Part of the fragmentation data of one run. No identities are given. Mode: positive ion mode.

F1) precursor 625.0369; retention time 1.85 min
393.972 3
455.987 2
475.995 3
477.990 4
540.006 12
558.017 4
622.029 100
623.032 19

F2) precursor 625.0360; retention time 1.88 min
393.971 3
475.994 2
477.990 4
540.006 11
558.017 4
622.029 100
623.032 19

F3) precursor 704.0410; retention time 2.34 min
602.020 15
622.023 8
644.012 100
645.013 10

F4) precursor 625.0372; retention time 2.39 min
393.972 3
455.989 2
475.996 3
477.990 4
540.006 12
558.017 4
622.029 100
623.032 19

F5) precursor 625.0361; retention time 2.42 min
393.971 3
455.988 2
475.994 3
477.991 5
540.006 12
558.016 4
622.029 100
623.032 20

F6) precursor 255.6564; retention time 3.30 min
86.096 9
93.045 3
95.060 5
110.071 100
111.074 8
121.040 4
138.067 5
178.135 52
179.137 4
206.130 4
223.157 24
224.160 4
233.138 3
251.149 20

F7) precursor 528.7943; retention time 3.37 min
86.095 9
175.119 16
187.146 66
188.147 7
199.109 7
215.139 9
251.168 10
355.702 17
356.205 14
364.215 100
364.716 53
365.225 10
366.175 8
528.792 74

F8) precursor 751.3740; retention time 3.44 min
112.085 5
129.051 4
175.120 11
188.075 3
197.133 4
215.139 5
233.094 6
261.089 10
621.333 3
621.833 4
656.337 4
729.363 6
742.860 3
751.377 100

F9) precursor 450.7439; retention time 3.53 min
70.064 12
86.096 22
142.123 7
143.117 9
185.091 8
187.145 100
188.147 14
199.108 11
215.141 7
227.104 13
328.200 7
345.225 9
366.178 11
383.207 8

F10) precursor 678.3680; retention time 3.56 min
173.129 100
174.132 10
175.120 17
201.125 30
240.136 10
258.145 19
327.167 7
329.181 7
345.180 11
440.253 9
511.288 7
622.027 6
642.363 23
643.361 12

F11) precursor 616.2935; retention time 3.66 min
187.072 17
289.936 12
309.953 13
331.957 26
393.972 34
413.980 20
415.970 26
475.992 22
477.990 71
517.682 16
540.007 100
547.703 16
548.193 13
558.019 54

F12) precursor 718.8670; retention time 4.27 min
86.097 27
102.054 17
143.118 100
155.081 18
171.113 54
231.105 14
241.082 13
259.094 23
291.168 46
300.155 18
404.250 18
491.282 38
492.283 13
638.351 37

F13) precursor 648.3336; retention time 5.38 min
321.255 5
472.305 100
473.258 4
473.306 25
475.348 4
648.341 53

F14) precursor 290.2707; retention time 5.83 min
88.076 19
89.079 3
118.085 4
122.079 4
242.249 100
243.252 19
272.258 6
290.270 34

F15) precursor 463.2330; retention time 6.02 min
141.017 37
149.060 12
159.028 11
163.075 11
165.089 7
191.108 100
192.111 7
203.110 9
205.122 62
206.125 7
217.123 39
231.141 14
245.156 20
287.202 28

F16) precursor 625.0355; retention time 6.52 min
393.971 3
455.988 2
475.994 2
477.990 5
540.006 12
558.016 4
622.029 100
623.032 19

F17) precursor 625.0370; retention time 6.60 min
393.972 3
455.988 2
475.995 3
477.991 5
540.006 12
558.017 4
622.029 100
623.032 20

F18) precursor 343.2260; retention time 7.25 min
93.071 25
107.084 28
120.082 36
131.084 22
135.084 20
146.097 30
147.098 21
162.091 22
163.078 28
192.102 73
298.259 26
325.213 27
326.250 100
327.254 34

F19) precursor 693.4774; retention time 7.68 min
178.125 1
214.886 2
622.046 1
693.475 100

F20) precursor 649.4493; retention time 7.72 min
247.014 3
436.174 3
473.293 3
649.450 100

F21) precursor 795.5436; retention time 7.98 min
341.306 3
437.207 5
795.544 100

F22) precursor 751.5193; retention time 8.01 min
129.053 1
751.518 100

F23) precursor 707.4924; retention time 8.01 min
437.209 1
707.491 100

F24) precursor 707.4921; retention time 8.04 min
644.019 1
707.490 100

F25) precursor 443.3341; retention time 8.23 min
80.948 5
389.341 5
441.240 10
443.336 100

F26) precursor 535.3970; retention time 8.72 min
123.118 6
220.137 4
253.145 5
255.160 4
339.252 100
340.256 19
349.218 6
421.229 4
533.381 4
535.395 14

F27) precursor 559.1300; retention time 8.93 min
223.063 4
224.068 3
225.056 2
226.048 3
227.039 3
281.174 3
287.008 2
299.062 4
301.064 4
339.252 2
355.071 4
356.076 4
357.070 7
559.131 100

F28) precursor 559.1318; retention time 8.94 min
73.046 3
223.064 10
225.063 9
227.042 3
283.052 5
286.014 3
287.013 5
299.063 5
301.064 4
339.250 4
355.072 4
356.074 3
357.070 10
559.132 100

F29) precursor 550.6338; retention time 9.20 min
123.041 5
355.070 6
550.630 100

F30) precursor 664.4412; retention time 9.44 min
237.114 3
242.846 3
400.210 3
661.438 5
664.436 100

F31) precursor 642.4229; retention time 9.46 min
115.966 3
137.010 4
171.013 4
391.303 4
392.303 5
613.311 3
639.377 4
639.451 4
640.460 4
642.424 100

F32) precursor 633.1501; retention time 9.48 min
223.064 5
225.050 3
285.011 4
286.012 3
287.009 2
299.063 3
300.061 3
301.061 3
343.023 2
355.069 4
356.070 7
357.067 13
358.073 3
633.150 100

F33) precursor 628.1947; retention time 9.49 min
223.064 50
225.045 16
266.998 13
281.054 15
285.010 34
297.083 10
299.063 40
300.061 12
341.019 12
355.071 100
356.071 33
357.069 21
359.029 22
371.100 14

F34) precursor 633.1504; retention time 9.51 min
223.063 7
224.069 3
225.064 4
285.011 4
286.012 3
287.012 4
299.067 5
300.060 3
301.063 3
355.071 6
356.074 5
357.070 11
358.067 3
633.149 100

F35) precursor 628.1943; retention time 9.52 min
223.064 57
224.063 11
225.045 20
266.998 15
281.055 11
285.010 37
299.062 42
300.063 12
341.021 11
355.072 100
356.071 34
357.068 23
359.028 30
371.101 26

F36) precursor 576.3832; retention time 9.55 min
81.069 5
109.100 5
121.103 14
135.117 9
151.110 5
175.149 7
249.218 5
261.144 8
279.234 6
291.233 5
557.467 7
559.478 6
574.456 6
576.385 100

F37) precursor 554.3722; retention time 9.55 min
133.088 5
137.094 4
295.114 4
551.318 5
551.460 4
551.580 5
551.639 37
552.639 8
554.372 100

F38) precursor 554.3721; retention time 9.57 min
111.044 5
285.017 7
343.271 5
355.072 8
391.353 5
551.634 60
552.319 6
552.433 5
552.636 13
554.370 100

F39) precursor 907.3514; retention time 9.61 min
515.193 1
886.375 1
887.367 2
907.351 100

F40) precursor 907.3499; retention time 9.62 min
119.086 1
886.370 1
887.383 1
907.349 100

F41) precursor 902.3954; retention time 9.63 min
119.084 25
515.201 18
649.214 14
661.446 10
689.250 10
729.286 8
761.370 15
767.291 35
768.292 13
807.322 30
808.318 10
885.372 100
886.376 71
887.369 11

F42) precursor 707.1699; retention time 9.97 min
223.065 6
225.049 4
266.999 3
299.061 5
300.059 4
301.058 5
355.072 9
356.070 6
357.071 14
358.070 5
360.030 3
361.027 6
431.087 3
707.168 100

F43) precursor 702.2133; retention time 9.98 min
223.063 51
225.044 17
281.053 16
285.009 29
299.063 55
300.064 15
341.020 14
355.070 100
356.072 37
357.071 22
359.030 43
371.102 31
372.100 14
429.089 21

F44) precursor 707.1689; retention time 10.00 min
223.065 6
285.014 3
299.064 4
301.059 5
343.016 4
355.070 8
356.071 7
357.070 14
359.029 4
360.029 3
361.028 6
373.103 3
431.087 3
707.168 100

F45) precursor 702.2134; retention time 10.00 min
223.064 43
225.044 13
285.012 30
297.082 11
299.062 45
300.063 16
341.017 12
355.071 100
356.070 32
357.068 16
359.030 40
360.030 15
371.102 29
429.089 23

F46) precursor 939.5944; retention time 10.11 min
190.906 6
283.015 4
284.816 4
342.769 5
937.584 12
939.599 100

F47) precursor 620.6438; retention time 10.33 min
289.945 6
331.953 9
351.961 8
393.972 18
413.980 13
415.973 10
455.988 18
457.986 5
475.993 23
477.991 39
478.989 7
540.006 100
541.010 9
558.016 31

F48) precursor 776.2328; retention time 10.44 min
223.064 32
281.051 14
285.010 16
297.084 11
299.062 47
300.063 11
341.018 12
355.071 100
356.071 32
357.070 17
359.030 33
371.102 37
372.103 13
429.090 20

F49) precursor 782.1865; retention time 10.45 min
223.065 7
225.059 3
285.012 4
299.062 5
302.060 4
355.071 7
356.071 7
357.068 12
358.066 5
360.027 4
361.027 5
373.100 3
431.084 3
782.188 100

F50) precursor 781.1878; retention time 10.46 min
223.063 8
285.010 7
287.011 6
299.063 10
300.062 7
301.061 8
355.070 18
356.072 13
357.068 14
358.071 8
359.029 8
361.026 7
373.102 6
781.186 100

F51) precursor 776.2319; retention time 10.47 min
167.056 12
223.064 26
281.052 15
285.009 17
299.063 42
300.061 14
355.071 100
356.070 35
357.068 19
359.029 40
360.029 14
371.101 37
372.101 16
429.090 20

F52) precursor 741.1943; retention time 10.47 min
147.065 18
149.045 30
164.920 18
167.055 40
221.085 17
239.097 27
281.052 29
299.062 100
300.062 39
341.020 17
355.066 18
359.028 51
360.028 19
415.037 27

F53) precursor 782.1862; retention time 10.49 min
223.063 7
225.063 4
282.048 4
284.813 10
285.013 8
299.064 5
343.020 4
355.072 8
356.070 15
357.066 16
358.073 8
361.025 5
431.084 4
782.189 100

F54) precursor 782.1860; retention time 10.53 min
223.061 8
225.058 10
281.055 9
299.059 10
300.066 13
301.059 9
355.063 11
356.068 12
357.068 13
358.074 16
431.080 9
432.091 10
619.523 10
782.189 100

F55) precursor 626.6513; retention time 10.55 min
223.064 7
355.070 7
416.973 5
477.989 7
478.995 7
479.989 5
541.011 13
542.014 7
559.012 5
560.026 6
622.022 7
623.030 100
624.031 85
625.037 10

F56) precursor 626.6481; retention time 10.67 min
190.901 6
223.067 5
355.073 7
456.991 4
476.993 5
477.999 5
478.990 8
541.011 12
542.009 6
559.022 6
622.025 5
623.032 100
624.033 74
625.037 10

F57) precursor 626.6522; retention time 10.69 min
223.064 7
299.064 7
355.072 20
359.028 9
415.977 7
476.992 7
477.993 10
540.002 10
541.007 15
542.015 7
622.030 9
623.030 100
624.032 89
625.036 14

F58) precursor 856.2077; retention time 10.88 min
299.063 43
301.059 23
355.071 86
356.072 72
357.067 91
358.069 52
359.029 26
359.065 22
361.025 27
371.103 24
372.101 23
373.100 34
431.088 27
856.207 100

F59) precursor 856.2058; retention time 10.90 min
223.067 21
285.011 25
299.063 35
355.070 68
356.071 57
357.068 80
358.068 37
359.028 26
361.026 26
371.101 22
372.105 21
373.099 27
431.086 24
856.211 100

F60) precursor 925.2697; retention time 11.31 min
223.064 15
285.010 13
299.062 27
341.019 12
355.070 100
356.072 34
357.069 21
359.031 38
360.031 13
371.102 42
372.102 16
429.089 33
430.089 14
445.119 16

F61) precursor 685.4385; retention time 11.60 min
267.122 5
685.433 100

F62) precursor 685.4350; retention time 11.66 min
685.435 100

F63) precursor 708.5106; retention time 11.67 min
197.081 5
439.200 10
495.264 78
496.266 23
551.328 100
552.335 25
553.338 8
607.390 98
608.392 32
609.396 10
663.453 67
664.456 27
665.460 7
705.531 5

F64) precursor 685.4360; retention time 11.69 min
685.436 100

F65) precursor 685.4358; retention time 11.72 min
685.436 100

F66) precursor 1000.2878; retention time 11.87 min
223.066 32
299.065 16
341.021 13
355.072 100
356.071 49
357.069 27
359.033 36
371.102 59
372.101 27
373.098 23
429.090 50
430.085 15
445.123 26
503.110 18

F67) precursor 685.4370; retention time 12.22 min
90.976 4
162.016 4
189.050 4
197.079 5
216.923 6
226.946 6
683.623 4
685.435 100

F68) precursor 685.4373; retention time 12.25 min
158.964 4
181.081 3
216.923 3
223.097 3
245.079 3
683.451 3
683.646 4
685.434 100

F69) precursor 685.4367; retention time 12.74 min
158.964 8
175.036 4
226.952 13
683.341 4
685.435 100

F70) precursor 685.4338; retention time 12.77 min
132.986 5
158.965 10
184.889 6
184.983 9
200.955 5
216.926 7
226.952 21
268.958 6
399.214 5
683.447 5
685.437 100

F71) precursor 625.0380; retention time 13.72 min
393.971 3
455.989 2
475.996 3
477.990 5
540.006 12
558.017 4
622.029 100
623.032 19

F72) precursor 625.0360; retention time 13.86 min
393.971 3
455.988 2
475.995 3
477.990 5
540.006 12
558.017 4
622.029 100
623.032 19

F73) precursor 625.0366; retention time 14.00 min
393.971 3
455.987 2
475.995 2
477.991 5
540.007 11
558.017 4
622.029 100
623.032 20

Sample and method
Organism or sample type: Homo sapiens
Instrument: maXis
Sample: clinical group: HIV-, Current MDD; material: blood plasma
Project: HNRC Plasma Samples - HIV+ and Control Patients - U19
